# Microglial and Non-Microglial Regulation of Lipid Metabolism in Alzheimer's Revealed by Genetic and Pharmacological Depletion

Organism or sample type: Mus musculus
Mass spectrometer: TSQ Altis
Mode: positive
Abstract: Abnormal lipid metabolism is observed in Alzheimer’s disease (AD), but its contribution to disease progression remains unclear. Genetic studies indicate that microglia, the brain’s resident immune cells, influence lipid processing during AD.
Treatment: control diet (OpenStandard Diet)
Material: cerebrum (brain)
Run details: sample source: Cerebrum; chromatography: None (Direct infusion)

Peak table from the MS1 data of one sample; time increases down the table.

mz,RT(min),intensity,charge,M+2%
628.8,0.17,1.5e5,-,-
923.2,0.17,1.5e5,-,-
720.8,0.17,1.4e5,-,-
538.8,0.17,1.4e5,-,-
967.8,0.17,1.3e5,-,-
947.0,0.17,1.2e5,-,-
650.0,0.17,1.1e5,-,-
931.3,0.17,1.1e5,-,-
962.0,0.17,1.0e5,-,-
542.1,0.17,8.8e4,-,-
625.4,0.18,2.2e5,-,-
654.9,0.18,2.0e5,-,-
897.9,0.18,1.9e5,-,-
585.8,0.18,1.9e5,-,-
637.2,0.18,1.8e5,-,-
666.7,0.18,1.7e5,-,-
648.8,0.18,1.6e5,-,-
956.6,0.18,1.4e5,-,-
536.9,0.18,1.4e5,-,-
655.8,0.18,1.4e5,-,-
992.1,0.18,1.4e5,1,-
928.2,0.18,1.2e5,-,-
987.3,0.18,1.2e5,1,-
990.6,0.18,1.0e5,-,-
848.2,0.20,2.1e5,-,-
634.0,0.20,2.0e5,-,-
638.8,0.20,2.0e5,-,-
550.6,0.20,1.9e5,-,-
512.1,0.20,1.9e5,-,-
534.6,0.20,1.6e5,-,-
609.0,0.20,1.5e5,-,-
965.7,0.20,1.5e5,-,-
660.1,0.20,1.3e5,-,-
512.9,0.22,1.8e5,-,-
542.5,0.25,3.0e4,-,-
592.1,0.27,4.0e4,-,-
969.3,0.27,3.2e4,-,-
992.5,0.27,2.9e4,-,-
972.7,0.28,2.7e4,-,-
596.6,0.30,4.8e4,-,-
708.2,0.30,4.3e4,-,-
662.9,0.30,3.7e4,-,-
980.0,0.30,1.8e4,-,-
970.0,0.32,7.1e4,-,-
518.8,0.32,6.4e4,-,-
565.0,0.32,4.3e4,-,-
893.3,0.32,3.4e4,-,-
587.6,0.33,7.1e4,-,-
550.9,0.33,5.0e4,-,-
903.1,0.33,3.6e4,-,-
667.9,0.33,3.5e4,-,-
983.6,0.35,1.2e5,-,-
599.4,0.35,8.0e4,-,-
611.8,0.35,5.5e4,-,-
557.6,0.35,4.5e4,-,-
985.3,0.35,3.7e4,-,-
507.6,0.35,3.2e4,-,-
867.3,0.35,2.0e4,-,-
821.5,0.37,2.2e5,-,-
613.9,0.37,7.3e4,-,-
703.0,0.37,6.0e4,-,-
860.3,0.37,4.2e4,-,-
517.9,0.37,3.5e4,-,-
894.2,0.37,3.2e4,-,-
943.4,0.37,3.0e4,-,-
582.6,0.38,5.0e4,-,-
708.5,0.40,2.2e5,-,-
707.6,0.40,1.9e5,-,-
852.6,0.40,1.7e5,-,-
935.7,0.40,8.5e4,-,-
857.5,0.40,5.6e4,-,-
692.1,0.40,5.5e4,-,-
713.2,0.40,4.7e4,-,-
640.2,0.40,4.5e4,-,-
803.2,0.40,4.2e4,-,-
959.3,0.40,4.1e4,-,-
574.4,0.42,1.7e5,-,-
525.2,0.42,1.7e5,-,-
854.6,0.42,1.6e5,1,-
922.3,0.42,1.1e5,1,-
524.3,0.42,1.0e5,-,-
706.0,0.42,1.0e5,-,-
530.1,0.42,7.5e4,-,-
721.9,0.42,7.5e4,-,-
553.8,0.42,6.0e4,-,-
577.8,0.42,5.7e4,-,-
510.9,0.42,5.5e4,-,-
624.9,0.42,4.8e4,-,-
581.3,0.42,4.5e4,-,-
979.5,0.42,4.5e4,-,-
859.2,0.42,4.2e4,-,-
718.8,0.42,3.7e4,-,-
927.7,0.42,3.4e4,-,-
615.6,0.43,2.2e5,-,-
551.5,0.43,2.1e5,-,-
851.4,0.43,1.4e5,1,-
930.8,0.43,1.1e5,-,-
857.8,0.43,9.5e4,-,-
649.1,0.43,7.6e4,-,-
824.2,0.43,6.8e4,1,-
